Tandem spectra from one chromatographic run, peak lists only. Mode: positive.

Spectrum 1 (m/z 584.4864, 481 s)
large (above 40% of base peak): 89.0623 133.0893 | medium (10-40%): 155.0205 483.3810 582.3935

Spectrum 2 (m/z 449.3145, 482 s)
large (above 40% of base peak): 449.3132 | small (below 10%): 431.3344 447.3163

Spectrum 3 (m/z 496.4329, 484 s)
large (above 40% of base peak): 441.2221 493.3398 494.3470 494.5757 | medium (10-40%): 133.0866 365.1984 366.2071 393.1930 439.2048

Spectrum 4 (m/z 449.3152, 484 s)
large (above 40% of base peak): 449.3130 | medium (10-40%): 447.3105 | small (below 10%): 417.3525

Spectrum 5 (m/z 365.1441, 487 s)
large (above 40% of base peak): 365.1430 | small (below 10%): 105.0361 243.1075

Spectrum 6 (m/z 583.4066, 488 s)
large (above 40% of base peak): 583.4083 | small (below 10%): 331.2314 337.0802 483.3775 580.4079 581.3037 581.4018

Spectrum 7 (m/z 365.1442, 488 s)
large (above 40% of base peak): 365.1445 | small (below 10%): 105.0353 215.0280 243.1051

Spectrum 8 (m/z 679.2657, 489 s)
large (above 40% of base peak): 337.1123 365.1440 | medium (10-40%): 338.1158 366.1469 | small (below 10%): 367.1506

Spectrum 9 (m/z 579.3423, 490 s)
large (above 40% of base peak): 180.9937 263.0010 | medium (10-40%): 235.0050 237.0557 244.9898 319.0655 | small (below 10%): 152.9976 162.9818 199.0040 219.0100 264.0057 291.0682 375.1284 449.2032

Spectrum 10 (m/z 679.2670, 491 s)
large (above 40% of base peak): 337.1112 365.1445 | medium (10-40%): 366.1471 | small (below 10%): 338.1142 367.1511 677.4741

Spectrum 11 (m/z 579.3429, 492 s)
large (above 40% of base peak): 180.9931 263.0003 | medium (10-40%): 235.0049 244.9890 319.0645 | small (below 10%): 152.9976 162.9819 199.0032 216.9936 219.0098 237.0564 264.0042 393.1415 449.2047

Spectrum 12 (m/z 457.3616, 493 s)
large (above 40% of base peak): 457.3613 | medium (10-40%): 199.0282 | small (below 10%): 127.0417 153.0210 189.1682 454.3494 455.3294

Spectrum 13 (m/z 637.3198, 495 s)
large (above 40% of base peak): 393.0941 581.2565 | medium (10-40%): 337.0317 525.1933 582.2588 637.3201 | small (below 10%): 147.1202 325.2062 337.1129 338.0366 394.0981 469.1255 526.1938 583.2618

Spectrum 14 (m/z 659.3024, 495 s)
large (above 40% of base peak): 659.2998 | medium (10-40%): 657.4651 | small (below 10%): 337.1092 656.4510

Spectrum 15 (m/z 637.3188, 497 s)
large (above 40% of base peak): 393.0944 581.2575 637.3204 | medium (10-40%): 325.2026 337.0316 337.1110 525.1926 582.2576 | small (below 10%): 147.1188 338.1071 394.0989 469.1304 526.1975 583.2572

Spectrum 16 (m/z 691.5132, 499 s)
large (above 40% of base peak): 691.5126 | small (below 10%): 337.1114 689.4388 689.4854

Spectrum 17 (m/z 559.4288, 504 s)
large (above 40% of base peak): 559.4285 | small (below 10%): 261.1467 557.4039

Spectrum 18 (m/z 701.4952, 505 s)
large (above 40% of base peak): 701.4955 | small (below 10%): 309.2831 310.2904 337.0862 337.1155 365.1451 698.4819 699.4412 699.4981

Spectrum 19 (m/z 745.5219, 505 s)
large (above 40% of base peak): 745.5228 | small (below 10%): 337.1057 742.5121 743.5005

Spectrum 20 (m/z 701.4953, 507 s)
large (above 40% of base peak): 701.4940 | medium (10-40%): 365.1443 | small (below 10%): 117.0936 337.1101 699.4678

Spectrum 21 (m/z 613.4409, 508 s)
large (above 40% of base peak): 613.4405 | medium (10-40%): 611.4178 | small (below 10%): 317.1790 337.1176 611.9213

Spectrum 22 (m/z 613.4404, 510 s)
large (above 40% of base peak): 613.4418 | medium (10-40%): 611.4189 611.9203 | small (below 10%): 317.1759 337.1133

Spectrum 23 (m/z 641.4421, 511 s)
large (above 40% of base peak): 641.4481 | medium (10-40%): 325.2050 | small (below 10%): 297.2880 305.1605 326.2069 337.1060 639.3735 639.4242 639.4790 639.9034

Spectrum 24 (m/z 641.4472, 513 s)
large (above 40% of base peak): 641.4461 | small (below 10%): 117.0942 325.1990 337.1113 338.1112 505.3466 638.4155 639.3780 639.4282

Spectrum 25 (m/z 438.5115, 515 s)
large (above 40% of base peak): 438.5125 | small (below 10%): 311.2816

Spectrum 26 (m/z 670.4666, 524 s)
large (above 40% of base peak): 670.4680 | small (below 10%): 325.2060 365.1429 667.4289 667.5169 668.4156

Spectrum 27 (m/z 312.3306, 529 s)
large (above 40% of base peak): 149.0621 312.3299 | medium (10-40%): 88.0783 105.0350 | small (below 10%): 150.0618

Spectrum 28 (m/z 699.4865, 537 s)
large (above 40% of base peak): 699.4887 | small (below 10%): 115.0776 117.0906 175.1318 233.1766 337.1117 401.2377 459.3316 505.3446 697.4067

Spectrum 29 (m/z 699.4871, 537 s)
large (above 40% of base peak): 699.4861 | small (below 10%): 117.0896 175.1333 337.1089 389.2577 401.2422 505.3400 563.3876 621.4196 696.4776 697.4776

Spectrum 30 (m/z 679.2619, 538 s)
large (above 40% of base peak): 337.1082 365.1420 | medium (10-40%): 366.1447 | small (below 10%): 108.0867 175.1342 243.1043 338.1099 367.1439

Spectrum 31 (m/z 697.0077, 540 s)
large (above 40% of base peak): 337.1060 693.4584 694.4677 | medium (10-40%): 157.1087 389.2582 447.2983 505.3459 665.6113 695.4594 695.4941

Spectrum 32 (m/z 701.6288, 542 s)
large (above 40% of base peak): 384.3318 401.3578 699.4868 699.9885 | medium (10-40%): 355.3018 385.3342 402.3600 665.6080 666.6107 698.4786 698.9795 | small (below 10%): 105.0723 365.1411 386.3387

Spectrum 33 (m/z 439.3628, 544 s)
large (above 40% of base peak): 439.3646 | small (below 10%): 95.0859 119.0850 123.1203 135.1187 147.1157 149.0969 159.1215 175.1510 189.1657 205.1598 287.2449 301.2195 437.3489

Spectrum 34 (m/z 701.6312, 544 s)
large (above 40% of base peak): 384.3310 698.4767 699.4855 699.9867 | medium (10-40%): 355.3037 365.1410 385.3327 401.3578 402.3620 665.6088 666.6107 698.9785 | small (below 10%): 117.0922 337.1094

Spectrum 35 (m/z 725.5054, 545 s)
large (above 40% of base peak): 723.6104 725.5081 | medium (10-40%): 723.4012 | small (below 10%): 186.1255 232.1123 723.5256

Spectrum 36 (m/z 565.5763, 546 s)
large (above 40% of base peak): 282.2829 310.3155 | medium (10-40%): 281.2967 283.2868 299.3092 309.3321 311.3168 327.3424 | small (below 10%): 312.3221 328.3447 337.1137 565.5763

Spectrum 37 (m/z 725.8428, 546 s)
large (above 40% of base peak): 725.8445 | medium (10-40%): 723.6143 | small (below 10%): 175.1349 438.3009 438.8061 467.3215 505.3410 621.4252 679.4772 722.5971 723.4164

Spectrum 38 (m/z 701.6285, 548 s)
large (above 40% of base peak): 384.3323 401.3586 698.4808 699.4886 699.9858 | medium (10-40%): 175.1374 355.3054 365.1443 385.3362 402.3613 665.6036 666.6051 698.9810 | small (below 10%): 117.0935

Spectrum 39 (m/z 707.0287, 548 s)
large (above 40% of base peak): 365.1410 | medium (10-40%): 108.0862 115.0762 117.0918 175.1364 366.1434 | small (below 10%): 87.0464 99.0836 137.1067 157.1230 233.1724 505.3477 703.6460 705.4993

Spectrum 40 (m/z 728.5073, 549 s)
large (above 40% of base peak): 728.5070 | medium (10-40%): 725.5057 725.8414 726.1770 726.5063 | small (below 10%): 117.0945 175.1373 365.1440 505.3493 506.3484 621.4293 679.4633 725.4152 726.8423

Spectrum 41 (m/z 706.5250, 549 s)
large (above 40% of base peak): 365.1411 | medium (10-40%): 87.0452 108.0875 115.0785 117.0919 157.1247 175.1348 366.1430 | small (below 10%): 99.0802 137.1060 233.1763 703.4410 703.4697 703.6387

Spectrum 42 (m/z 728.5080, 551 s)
large (above 40% of base peak): 728.5068 | medium (10-40%): 725.5076 725.8412 726.1765 | small (below 10%): 117.0879 186.1279 337.1067 389.2545 447.3033 505.3378 679.4709 724.9747 726.5118 726.8447

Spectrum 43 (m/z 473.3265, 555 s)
large (above 40% of base peak): 305.1339 361.1981 | medium (10-40%): 249.0692 307.1169 362.2003 417.2655 418.2661 | small (below 10%): 251.0474 306.1372 308.1160 337.1119 363.1761 473.3211

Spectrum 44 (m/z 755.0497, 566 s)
large (above 40% of base peak): 115.0761 117.0927 157.1002 175.1346 337.1086 389.2552 447.2988 505.3397 563.3805 621.4299 669.4426 679.4656 751.5125 753.5295

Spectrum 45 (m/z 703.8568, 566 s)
large (above 40% of base peak): 365.1401 | medium (10-40%): 366.1398 384.3348 | small (below 10%): 99.0826 108.0865 115.0779 117.0915 157.1245 175.1348 401.3548 666.6046 700.4695 701.5155

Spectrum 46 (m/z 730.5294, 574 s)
large (above 40% of base peak): 727.4811 727.9817 728.4861 | medium (10-40%): 175.1332 728.9877 | small (below 10%): 87.0461 108.0884 115.0767 117.0894 157.1225 233.1806 273.1946 337.1080 447.3066

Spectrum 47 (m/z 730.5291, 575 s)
large (above 40% of base peak): 727.4796 727.9808 728.4834 | medium (10-40%): 108.0876 117.0912 728.9903 | small (below 10%): 137.1054 157.1236 175.1350 621.4275 622.4274 679.4650 704.4752 704.9838

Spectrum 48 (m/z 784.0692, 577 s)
large (above 40% of base peak): 115.0757 117.0926 175.1298 186.1254 337.1066 365.1467 563.3894 621.4239 679.4673 725.8395 726.1754 | medium (10-40%): 725.4966

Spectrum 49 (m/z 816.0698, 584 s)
large (above 40% of base peak): 816.0707 | small (below 10%): 99.0823 175.1326 186.1274 244.1645 337.1070 389.2505 447.2963 563.3792 814.4653 814.5643

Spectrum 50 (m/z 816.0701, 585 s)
large (above 40% of base peak): 816.0686 | small (below 10%): 117.0913 273.1912 337.1003 338.1097 371.2435 389.2551 447.2996 505.3394 563.3853 621.4276 679.4634 795.5625 814.5587

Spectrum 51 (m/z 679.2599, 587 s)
large (above 40% of base peak): 337.1080 365.1393 | medium (10-40%): 366.1423 | small (below 10%): 338.1048 339.1177 367.1449 677.4106 677.4716

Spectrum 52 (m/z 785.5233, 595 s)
large (above 40% of base peak): 785.5209 | small (below 10%): 200.1222 337.1070 417.2525

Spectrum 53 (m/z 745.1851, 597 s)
large (above 40% of base peak): 745.1832 | small (below 10%): 87.0445 175.1377 380.2548 409.2693 467.3174 496.3274 496.8325 525.3546 554.3748 554.8857 563.3755 664.0479 737.5170

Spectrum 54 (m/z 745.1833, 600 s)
large (above 40% of base peak): 745.1838 | small (below 10%): 99.0829 174.0729 233.1688 371.2427 380.2552 438.2914 447.2980 467.3135 505.3380 525.3564 554.8807 563.3771 737.5071

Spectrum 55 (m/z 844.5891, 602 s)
large (above 40% of base peak): 844.5878 | small (below 10%): 337.1083 447.2968 737.5136

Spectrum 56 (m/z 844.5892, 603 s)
large (above 40% of base peak): 844.5886 | small (below 10%): 190.9004 337.1046

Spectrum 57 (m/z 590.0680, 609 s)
large (above 40% of base peak): 590.0677 | small (below 10%): 174.0727 233.1117

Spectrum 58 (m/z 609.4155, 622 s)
large (above 40% of base peak): 609.4152 | small (below 10%): 118.0968 155.0797 174.0732 232.1157 505.3398

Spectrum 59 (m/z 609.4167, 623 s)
large (above 40% of base peak): 609.4176 | small (below 10%): 117.0923 155.0770 174.0749 186.1246 203.0947 204.0928 232.1125 249.0650 261.1354 438.2938 447.2899 496.8320 505.3418

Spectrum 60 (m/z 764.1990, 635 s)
large (above 40% of base peak): 764.1947 | small (below 10%): 409.2810 438.2888 496.3401 554.3782 737.4992

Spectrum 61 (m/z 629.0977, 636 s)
large (above 40% of base peak): 629.0966 | small (below 10%): 203.0942 232.1125 261.1379 286.8860 342.2224 380.2437 389.2477 409.2665 447.3008 505.3286 563.3832 621.4344

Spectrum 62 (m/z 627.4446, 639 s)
large (above 40% of base peak): 624.0383 | medium (10-40%): 232.1147 624.3840 625.0361 | small (below 10%): 203.0905 380.2480 389.2523 409.2670 438.2900 438.7869 447.2939 496.8332 505.3429 542.0134

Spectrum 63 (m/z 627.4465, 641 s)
large (above 40% of base peak): 624.0371 | medium (10-40%): 117.0915 203.0927 232.1142 447.3005 563.3811 624.3878 625.0296 | small (below 10%): 175.1339 249.0597 409.2723 467.3127 542.0113 621.4266

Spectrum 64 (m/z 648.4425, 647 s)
large (above 40% of base peak): 337.1068 648.4453 | small (below 10%): 186.1242 338.1097 389.2485 409.2730 438.2896 447.2917 621.4211

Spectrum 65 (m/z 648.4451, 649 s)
large (above 40% of base peak): 648.4447 | medium (10-40%): 337.1073 | small (below 10%): 117.0905 232.1162 338.1098 371.2509 380.2499 380.7524 409.2670 409.7787 447.2906 467.3131 505.3330 563.3802

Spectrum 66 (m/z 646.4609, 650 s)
large (above 40% of base peak): 337.1077 | medium (10-40%): 117.0886 175.1337 186.1257 261.1373 389.2559 409.2672 409.7762 438.2933 447.2966 467.3100 505.3334 563.3792 621.4182

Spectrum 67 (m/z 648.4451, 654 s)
large (above 40% of base peak): 648.4449 | medium (10-40%): 337.1064 | small (below 10%): 117.0939 338.1108 351.2233 389.2571 409.2703 438.2896 447.2921 467.3148 505.3346 525.3538 563.3793 621.4225

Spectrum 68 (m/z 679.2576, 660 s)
large (above 40% of base peak): 337.1054 365.1384 | medium (10-40%): 366.1408 | small (below 10%): 270.8777 288.8802 292.8782 338.1092 339.1108 367.1404 677.4187

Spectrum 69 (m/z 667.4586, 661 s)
large (above 40% of base peak): 667.4555 | small (below 10%): 117.0907 342.2260 409.2722 447.2908 525.3601

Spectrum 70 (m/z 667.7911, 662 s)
large (above 40% of base peak): 667.7919 | small (below 10%): 117.0960 365.1455 380.2469 389.2566 438.7903 447.3007 467.3179 467.8133 621.4141 666.2042

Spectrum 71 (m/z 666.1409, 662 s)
large (above 40% of base peak): 447.3034 467.3124 505.3367 554.3724 663.4730

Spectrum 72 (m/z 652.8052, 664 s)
large (above 40% of base peak): 337.1049 | medium (10-40%): 117.0920 338.1086 | small (below 10%): 59.0541 81.0312 108.0854 137.1068 175.1341 447.2954 563.3771 621.4132 649.1171 649.4446

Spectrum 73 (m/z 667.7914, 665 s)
large (above 40% of base peak): 667.7907 | small (below 10%): 380.2514 389.2532 409.2661 438.2889 447.2915 467.3104 487.3317 496.3333 496.8337 505.3380 525.3529 563.3828 622.4250

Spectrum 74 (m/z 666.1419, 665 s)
large (above 40% of base peak): 155.0760 186.1239 233.1740 342.2229 380.2460 389.2516 409.2655 438.2888 447.2936 467.3107 496.3273 505.3373 563.3854 621.4222

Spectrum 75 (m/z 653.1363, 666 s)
large (above 40% of base peak): 337.1065 | medium (10-40%): 137.1071 338.1104 | small (below 10%): 108.0867 115.0789 117.0962 157.1033 157.1216 175.1324 195.1503 447.2986 505.3363 563.3779 621.4282

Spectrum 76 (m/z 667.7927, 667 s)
large (above 40% of base peak): 667.7919 | small (below 10%): 380.2482 389.2488 409.2688 409.7688 438.2907 447.2946 467.3058 467.8142 496.8345 505.3378 554.3780 563.3829 621.4232

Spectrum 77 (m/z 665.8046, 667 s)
large (above 40% of base peak): 117.0911 175.1328 380.2458 389.2523 409.2666 438.2868 447.2982 467.8112 496.3313 505.3350 525.3563 554.3610 563.3801 621.4152

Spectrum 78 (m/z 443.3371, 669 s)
large (above 40% of base peak): 443.3368 | small (below 10%): 389.1615 399.2513

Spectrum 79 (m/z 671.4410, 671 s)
large (above 40% of base peak): 667.7930 668.1254 668.4597 | medium (10-40%): 668.7898 | small (below 10%): 286.8885 667.4598 669.1255 669.4523

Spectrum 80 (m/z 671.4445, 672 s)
large (above 40% of base peak): 667.7917 668.1262 668.4597 | medium (10-40%): 668.7912 | small (below 10%): 667.4581 669.1275 669.4227

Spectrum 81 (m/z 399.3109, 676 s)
large (above 40% of base peak): 399.3091 | medium (10-40%): 352.6763 | small (below 10%): 147.1138 353.1866 397.2948

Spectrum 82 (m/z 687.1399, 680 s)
large (above 40% of base peak): 687.1392 | small (below 10%): 175.1396 337.1085 409.2687 438.2960 438.7907 466.2997 467.3135 467.8079 496.3336 505.3379 525.3557 563.3762 679.4781

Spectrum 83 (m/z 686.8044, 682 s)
large (above 40% of base peak): 686.8045 | small (below 10%): 117.0917 232.1149 380.2471 389.2570 438.2945 447.2900 467.3081 496.3287 496.8318 505.3344 525.3544 621.4261 679.4630

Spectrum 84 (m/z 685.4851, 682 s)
large (above 40% of base peak): 175.1304 337.1040 380.7524 389.2567 409.2666 438.2875 447.2975 467.3118 467.8091 505.3394 525.3542 679.4628 | medium (10-40%): 371.2466 563.3708

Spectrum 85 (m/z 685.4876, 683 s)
large (above 40% of base peak): 175.1350 337.0982 380.2443 409.2711 409.7731 438.2870 438.7918 447.2924 496.3311 496.8388 505.3399 563.3933 621.4206 679.4598

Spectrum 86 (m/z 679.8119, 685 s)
large (above 40% of base peak): 365.1376 | medium (10-40%): 337.1091 338.1058 366.1417 380.2490 389.2514 438.2883 447.2950 496.3272 | small (below 10%): 117.0903 409.2657 438.7912 467.3093 505.3398

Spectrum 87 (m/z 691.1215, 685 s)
large (above 40% of base peak): 687.4741 687.8081 688.1417 | medium (10-40%): 687.1422 688.4797 | small (below 10%): 174.0695 209.0225 337.1089 425.1943 505.3464 539.2590 679.4592 686.7914 688.8068

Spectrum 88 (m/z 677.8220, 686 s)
large (above 40% of base peak): 337.1051 365.1370 | medium (10-40%): 338.1075 366.1399 409.2661 438.2849 438.7909 467.3094 496.3341 | small (below 10%): 117.0886 157.1047 380.2482 447.2940 563.3812

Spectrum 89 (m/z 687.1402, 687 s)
large (above 40% of base peak): 687.1381 | small (below 10%): 380.2434 389.2505 409.2682 409.7682 438.2897 447.2885 467.3107 496.3295 505.3377 525.3519 563.3806 621.4210 679.4655

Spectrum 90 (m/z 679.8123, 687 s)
large (above 40% of base peak): 337.1062 365.1370 | medium (10-40%): 117.0910 338.1106 366.1429 389.2525 409.2699 438.2868 438.7873 447.2954 467.3080 505.3375 | small (below 10%): 371.2458 621.4208

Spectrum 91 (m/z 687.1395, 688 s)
large (above 40% of base peak): 687.1379 | small (below 10%): 380.2480 409.2720 438.2943 438.7940 447.2955 467.3112 467.8139 496.3286 505.3395 525.3524 563.3786 621.4199 679.4598

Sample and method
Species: Homo sapiens
MS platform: maXis
Preparation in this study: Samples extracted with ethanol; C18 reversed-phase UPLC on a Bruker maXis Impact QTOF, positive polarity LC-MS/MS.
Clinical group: healthy late preterm infant
Method: C18 RP-UPLC maXis Impact positive mode
Material: skin swab
Keywords: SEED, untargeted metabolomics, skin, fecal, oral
